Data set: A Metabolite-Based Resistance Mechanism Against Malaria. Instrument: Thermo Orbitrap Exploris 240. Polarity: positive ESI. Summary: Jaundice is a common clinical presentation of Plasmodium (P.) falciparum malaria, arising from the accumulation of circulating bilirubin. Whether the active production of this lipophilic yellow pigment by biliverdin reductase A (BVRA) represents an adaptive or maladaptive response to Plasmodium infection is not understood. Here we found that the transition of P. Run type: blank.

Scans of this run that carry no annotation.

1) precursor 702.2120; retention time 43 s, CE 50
data = {225.043: 100, 285.009: 69, 299.061: 54, 355.069: 52, 359.029: 50, 91.057: 47, 223.065: 36, 149.046: 28, 328.020: 28, 114.074: 28, 209.012: 26, 517.412: 25, 266.999: 25, 283.031: 25, 281.049: 25, 108.077: 23, 111.125: 22, 74.956: 20}

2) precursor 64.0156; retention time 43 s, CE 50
data = {42.613: 100}

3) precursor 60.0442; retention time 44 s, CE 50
data = {60.044: 100, 43.018: 36, 42.034: 1}

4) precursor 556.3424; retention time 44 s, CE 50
data = {89.060: 100, 284.267: 84, 133.086: 70, 88.076: 58, 70.065: 58, 133.101: 41, 359.408: 39, 249.055: 36, 84.012: 34}

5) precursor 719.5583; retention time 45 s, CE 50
data = {719.560: 100, 79.953: 4, 453.298: 1, 379.265: 1, 469.774: 1, 481.331: 1, 146.068: 1, 112.876: 1}

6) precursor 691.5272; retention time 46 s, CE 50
data = {691.528: 100, 453.299: 3, 379.263: 3, 435.288: 1}

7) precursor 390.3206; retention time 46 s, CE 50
data = {228.419: 100, 191.071: 76, 179.593: 68, 348.427: 66, 329.398: 64}

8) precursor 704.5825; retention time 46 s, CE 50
data = {313.274: 100, 95.086: 69, 239.237: 60, 81.070: 55, 85.101: 45, 109.102: 45, 101.040: 37, 157.066: 31, 183.792: 27}

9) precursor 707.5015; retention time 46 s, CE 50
data = {79.207: 100, 116.355: 97, 255.875: 95, 190.398: 81}

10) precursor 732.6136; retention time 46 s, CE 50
data = {89.060: 100, 231.399: 63, 272.597: 55}

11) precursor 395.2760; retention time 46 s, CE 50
data = {395.277: 100, 89.059: 9, 57.070: 8, 221.896: 8, 91.029: 8, 110.960: 7}

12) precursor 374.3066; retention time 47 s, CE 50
data = {57.070: 100, 185.955: 87, 100.057: 84, 374.311: 80, 127.148: 65}
